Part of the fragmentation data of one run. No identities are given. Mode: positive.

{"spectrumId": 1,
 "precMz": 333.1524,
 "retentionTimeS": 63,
 "mz_values": [87.0433, 95.0863, 124.0719, 130.0696, 139.9637, 141.1637, 162.0852, 174.9441, 175.0123, 176.9857, 186.9350, 227.2031, 229.1149, 254.8924, 297.9122, 319.0760, 331.1289, 333.1491],
 "intensity_values": [74, 70, 70, 97, 63, 99, 110, 70, 90, 90, 88, 67, 72, 90, 77, 77, 81, 999]}

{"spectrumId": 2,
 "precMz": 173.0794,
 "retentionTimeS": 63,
 "mz_values": [81.0434, 84.9561, 86.0948, 93.0674, 100.0114, 116.1166, 117.0688, 128.1047, 128.9836, 129.9882, 132.1000, 146.0635, 148.9797, 149.9392, 150.0106, 156.1045, 167.9519, 173.0818],
 "intensity_values": [134, 134, 76, 119, 166, 94, 127, 268, 123, 54, 275, 83, 76, 228, 224, 116, 90, 999]}

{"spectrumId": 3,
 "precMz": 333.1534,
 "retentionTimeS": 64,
 "mz_values": [123.8511, 129.0939, 130.0257, 137.9727, 154.0926, 183.0673, 201.1273, 204.1086, 215.1396, 220.9584, 229.0688, 255.0666, 257.0594, 282.9994, 285.2599, 314.9240, 319.8312, 333.1512],
 "intensity_values": [129, 79, 77, 91, 104, 106, 138, 84, 70, 104, 70, 75, 104, 154, 100, 86, 118, 999]}

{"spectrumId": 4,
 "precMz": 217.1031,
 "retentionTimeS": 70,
 "mz_values": [117.0711, 121.1019, 144.0762, 199.1771, 209.9969, 217.1058],
 "intensity_values": [173, 94, 50, 66, 101, 999]}

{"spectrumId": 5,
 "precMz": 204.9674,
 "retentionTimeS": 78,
 "mz_values": [85.0672, 93.0731, 125.9618, 131.9708, 135.9501, 139.0778, 144.9932, 146.0619, 170.9600, 178.9933, 180.9992, 181.0458, 186.9191, 199.9427],
 "intensity_values": [642, 553, 535, 607, 856, 856, 750, 500, 535, 999, 731, 464, 892, 285]}

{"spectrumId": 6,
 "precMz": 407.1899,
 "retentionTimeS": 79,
 "mz_values": [114.9785, 129.1039, 133.0753, 133.0995, 193.0659, 196.1050, 214.9300, 215.9089, 251.1046, 254.1097, 272.0157, 337.0818, 344.8936, 349.1754, 359.8273, 360.2447, 405.2025, 407.1878],
 "intensity_values": [50, 28, 30, 28, 37, 35, 33, 30, 30, 36, 37, 36, 36, 52, 36, 29, 30, 999]}

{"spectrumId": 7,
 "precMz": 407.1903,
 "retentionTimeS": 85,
 "mz_values": [122.0579, 126.9726, 230.1415, 255.2070, 260.9314, 278.8995, 279.1353, 292.1543, 295.1641, 301.7139, 305.1574, 349.1845, 353.2419, 353.8842, 357.2309, 382.1982, 405.2710, 407.1880],
 "intensity_values": [10, 12, 12, 10, 12, 10, 10, 12, 12, 18, 24, 80, 13, 15, 13, 10, 11, 999]}

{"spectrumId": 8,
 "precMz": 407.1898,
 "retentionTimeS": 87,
 "mz_values": [149.0636, 172.1256, 199.0187, 201.8654, 230.1431, 255.2305, 257.1063, 257.1898, 269.1402, 311.8417, 343.1760, 343.9832, 349.1821, 349.2319, 351.1889, 353.0917, 390.1737, 407.1893],
 "intensity_values": [13, 13, 18, 14, 13, 13, 13, 14, 15, 19, 13, 13, 188, 18, 13, 19, 17, 999]}

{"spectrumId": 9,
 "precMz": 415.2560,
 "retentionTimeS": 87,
 "mz_values": [81.0689, 89.0586, 103.0384, 133.0877, 134.0944, 140.9947, 177.1098, 180.9784, 225.8837, 287.0406, 315.8871, 344.9891, 353.1935, 353.2405, 369.1042, 372.2414, 413.1935, 415.2581],
 "intensity_values": [79, 799, 238, 999, 86, 79, 265, 77, 67, 67, 81, 96, 92, 81, 83, 133, 73, 135]}

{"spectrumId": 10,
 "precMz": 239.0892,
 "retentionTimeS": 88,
 "mz_values": [89.0602, 94.0635, 98.9708, 131.0403, 131.9742, 132.9566, 133.0889, 166.0062, 188.9309, 197.0418, 205.9223, 215.9982, 225.9951, 239.0868],
 "intensity_values": [85, 85, 101, 101, 88, 44, 98, 113, 104, 57, 132, 101, 110, 999]}

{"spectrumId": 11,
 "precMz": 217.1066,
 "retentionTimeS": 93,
 "mz_values": [89.0608, 97.0632, 97.9913, 111.0429, 127.0736, 128.9547, 139.0491, 155.0691, 157.0903, 160.0112, 162.9944, 173.0778, 204.0564, 217.1057],
 "intensity_values": [165, 139, 100, 159, 106, 130, 106, 360, 109, 97, 38, 510, 88, 999]}

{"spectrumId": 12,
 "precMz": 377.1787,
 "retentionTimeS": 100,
 "mz_values": [130.0911, 164.0713, 175.1499, 177.0678, 178.0090, 178.9824, 185.9936, 235.0337, 240.0910, 270.0975, 310.8797, 323.8509, 329.1169, 337.0966, 343.1661, 356.2152, 375.1289, 377.1773],
 "intensity_values": [85, 87, 82, 95, 98, 98, 122, 101, 111, 109, 93, 117, 87, 85, 87, 85, 125, 999]}

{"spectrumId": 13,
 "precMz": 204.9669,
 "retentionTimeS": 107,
 "mz_values": [74.9771, 122.9566, 129.1064, 135.9419, 149.9737, 152.0627, 161.0644, 163.0255, 163.9251, 163.9424, 170.9638, 174.9882, 176.0179, 178.9978, 181.0364, 181.9554, 183.0784, 186.9590],
 "intensity_values": [590, 999, 704, 545, 840, 795, 908, 931, 953, 658, 726, 522, 908, 590, 613, 818, 726, 545]}

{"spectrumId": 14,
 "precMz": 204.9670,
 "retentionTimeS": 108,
 "mz_values": [100.9896, 106.9910, 136.0600, 136.1161, 143.0006, 157.0103, 161.0682, 181.0397, 204.9671],
 "intensity_values": [920, 578, 972, 315, 762, 789, 920, 999, 815]}

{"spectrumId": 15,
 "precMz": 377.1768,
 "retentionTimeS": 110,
 "mz_values": [95.0512, 96.0804, 215.0959, 224.8964, 227.1998, 236.0825, 289.9236, 290.8816, 293.0983, 295.1529, 308.9022, 315.1672, 330.9060, 333.8166, 337.1882, 345.2502, 355.1917, 377.1754],
 "intensity_values": [117, 91, 104, 72, 195, 114, 85, 104, 88, 72, 137, 75, 143, 75, 137, 81, 280, 999]}

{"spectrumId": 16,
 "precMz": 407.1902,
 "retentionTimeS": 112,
 "mz_values": [116.0717, 177.0782, 179.0084, 255.2305, 266.0659, 292.1677, 312.7885, 339.4141, 349.1791, 349.2093, 357.2334, 360.8308, 362.7958, 382.9618, 383.8348, 390.9940, 405.1715, 407.1880],
 "intensity_values": [18, 20, 23, 34, 24, 24, 21, 22, 96, 30, 35, 18, 18, 25, 20, 20, 42, 999]}

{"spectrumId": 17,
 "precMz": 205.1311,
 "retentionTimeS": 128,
 "mz_values": [121.0429, 125.0015, 153.9637, 178.1095, 178.1276, 181.9455, 205.1306],
 "intensity_values": [54, 30, 87, 111, 167, 51, 999]}

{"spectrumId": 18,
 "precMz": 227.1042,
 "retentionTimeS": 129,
 "mz_values": [110.0139, 126.0417, 128.1284, 137.0134, 139.0351, 143.9635, 146.9635, 163.0306, 164.0321, 167.0627, 181.9495, 186.9520, 193.0640, 202.9779, 204.9752, 207.0642, 225.0734, 227.1042],
 "intensity_values": [39, 36, 36, 127, 40, 39, 63, 120, 37, 40, 92, 39, 37, 44, 65, 40, 60, 999]}

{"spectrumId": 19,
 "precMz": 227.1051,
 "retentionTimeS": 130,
 "mz_values": [99.9660, 100.9887, 114.0391, 130.0637, 131.0365, 139.0516, 161.0111, 161.0690, 167.0734, 177.9809, 181.0389, 183.0766, 205.0951, 206.0370, 207.0509, 208.0568, 225.0699, 227.1042],
 "intensity_values": [52, 43, 43, 40, 48, 52, 58, 106, 38, 43, 52, 122, 97, 40, 97, 71, 46, 999]}

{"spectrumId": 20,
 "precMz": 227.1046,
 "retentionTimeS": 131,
 "mz_values": [109.0652, 117.9823, 118.9427, 119.0001, 135.9426, 145.0195, 155.0253, 161.0645, 163.0287, 165.0556, 181.0427, 205.0935, 207.0528, 207.0885, 207.9980, 209.0582, 223.0606, 227.1025],
 "intensity_values": [43, 39, 71, 40, 41, 56, 47, 239, 114, 45, 113, 43, 217, 49, 41, 50, 58, 999]}

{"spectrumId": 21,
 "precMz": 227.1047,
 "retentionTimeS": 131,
 "mz_values": [114.9704, 118.9444, 119.0023, 121.1028, 136.9581, 139.0530, 145.0178, 148.0589, 161.0703, 163.0286, 178.9978, 181.0389, 181.9546, 183.0763, 196.0505, 205.0951, 207.0520, 227.1053],
 "intensity_values": [53, 53, 47, 60, 44, 45, 91, 48, 127, 120, 50, 107, 48, 164, 50, 74, 75, 999]}

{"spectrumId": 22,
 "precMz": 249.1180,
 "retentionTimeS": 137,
 "mz_values": [119.0012, 126.0459, 131.0478, 139.0511, 145.0155, 161.0653, 163.0260, 179.0204, 181.0371, 182.0718, 183.0765, 205.0434, 207.0526, 225.0620, 227.1045, 233.0698, 240.9445, 249.1178],
 "intensity_values": [38, 42, 22, 43, 50, 108, 122, 23, 94, 21, 81, 24, 70, 42, 77, 72, 21, 999]}

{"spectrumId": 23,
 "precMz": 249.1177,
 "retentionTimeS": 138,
 "mz_values": [126.0420, 137.0086, 139.0530, 149.0042, 161.0642, 163.0305, 168.9258, 181.0402, 183.0777, 189.0496, 196.0874, 202.0307, 205.0843, 207.0542, 225.0692, 227.1052, 233.0723, 249.1176],
 "intensity_values": [20, 15, 45, 17, 148, 131, 14, 95, 29, 17, 15, 14, 23, 77, 23, 35, 53, 999]}

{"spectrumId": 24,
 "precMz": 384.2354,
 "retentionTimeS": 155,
 "mz_values": [80.0552, 87.0425, 89.0599, 90.0643, 91.0607, 102.0682, 111.0722, 115.0708, 124.0815, 131.0710, 133.0853, 155.1003, 164.1013, 168.1079, 177.1144, 221.1370, 278.0924, 381.7066],
 "intensity_values": [163, 61, 999, 94, 38, 260, 53, 44, 179, 88, 663, 127, 67, 65, 158, 47, 46, 50]}

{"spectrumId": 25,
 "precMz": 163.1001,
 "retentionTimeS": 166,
 "mz_values": [84.0821, 108.0803, 115.0511, 116.0603, 118.0629, 137.1175, 140.0788, 142.9419, 145.0547, 146.0542, 156.0842, 158.0606, 159.0697, 160.0763, 163.0990],
 "intensity_values": [49, 29, 54, 28, 46, 43, 40, 37, 41, 40, 49, 64, 35, 131, 999]}

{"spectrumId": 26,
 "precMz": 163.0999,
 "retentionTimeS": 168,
 "mz_values": [79.0556, 80.0521, 81.0708, 82.0653, 91.0562, 95.0863, 115.0524, 116.0597, 117.0563, 122.0955, 136.1110, 138.0587, 145.0527, 146.0573, 158.0604, 159.0671, 160.0773, 163.1003],
 "intensity_values": [36, 42, 67, 96, 79, 32, 135, 42, 105, 36, 58, 18, 24, 17, 28, 46, 165, 999]}

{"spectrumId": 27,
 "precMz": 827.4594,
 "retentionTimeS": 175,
 "mz_values": [89.0611, 130.0755, 157.1075, 177.1132, 197.1192, 210.1193, 211.1275, 215.1273, 216.1279, 403.0197, 468.2245, 485.2119, 608.3450, 806.4766, 823.5179, 824.5121, 825.5121, 827.4618],
 "intensity_values": [32, 15, 15, 22, 15, 16, 16, 74, 41, 18, 19, 18, 15, 16, 30, 32, 37, 999]}

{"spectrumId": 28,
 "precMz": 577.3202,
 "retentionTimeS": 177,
 "mz_values": [81.0687, 87.0451, 89.0605, 90.0632, 102.0655, 124.0818, 133.0865, 144.0776, 146.0992, 155.0986, 166.0887, 215.1251, 221.1341, 437.2278, 440.1622, 575.2450, 575.3035, 577.3195],
 "intensity_values": [27, 18, 119, 18, 21, 48, 78, 21, 31, 34, 27, 28, 23, 19, 19, 36, 54, 999]}

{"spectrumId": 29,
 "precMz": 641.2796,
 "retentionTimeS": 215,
 "mz_values": [95.0874, 117.0687, 128.0629, 129.0689, 131.0864, 141.0686, 143.0865, 193.0495, 199.1495, 253.2130, 257.1924, 327.1983, 459.2432, 519.2530, 579.2798, 581.2633, 639.3002, 641.2787],
 "intensity_values": [53, 82, 62, 69, 113, 59, 64, 57, 206, 112, 58, 51, 52, 65, 76, 101, 664, 999]}

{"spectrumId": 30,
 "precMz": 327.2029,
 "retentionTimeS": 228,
 "mz_values": [91.0530, 95.0917, 98.9846, 121.9642, 129.0734, 131.0798, 147.1213, 148.1231, 149.0940, 153.0082, 171.0128, 189.1626, 209.0580, 236.1957, 265.1449, 276.1790, 293.2046, 327.2041],
 "intensity_values": [999, 191, 524, 200, 154, 187, 183, 171, 191, 175, 366, 175, 158, 158, 300, 171, 179, 375]}

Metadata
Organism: Homo sapiens
MS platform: maXis
Study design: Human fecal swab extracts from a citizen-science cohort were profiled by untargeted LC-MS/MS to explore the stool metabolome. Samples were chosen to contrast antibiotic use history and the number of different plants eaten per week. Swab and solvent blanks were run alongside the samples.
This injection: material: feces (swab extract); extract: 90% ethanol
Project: AMG 500 09202016
Accession: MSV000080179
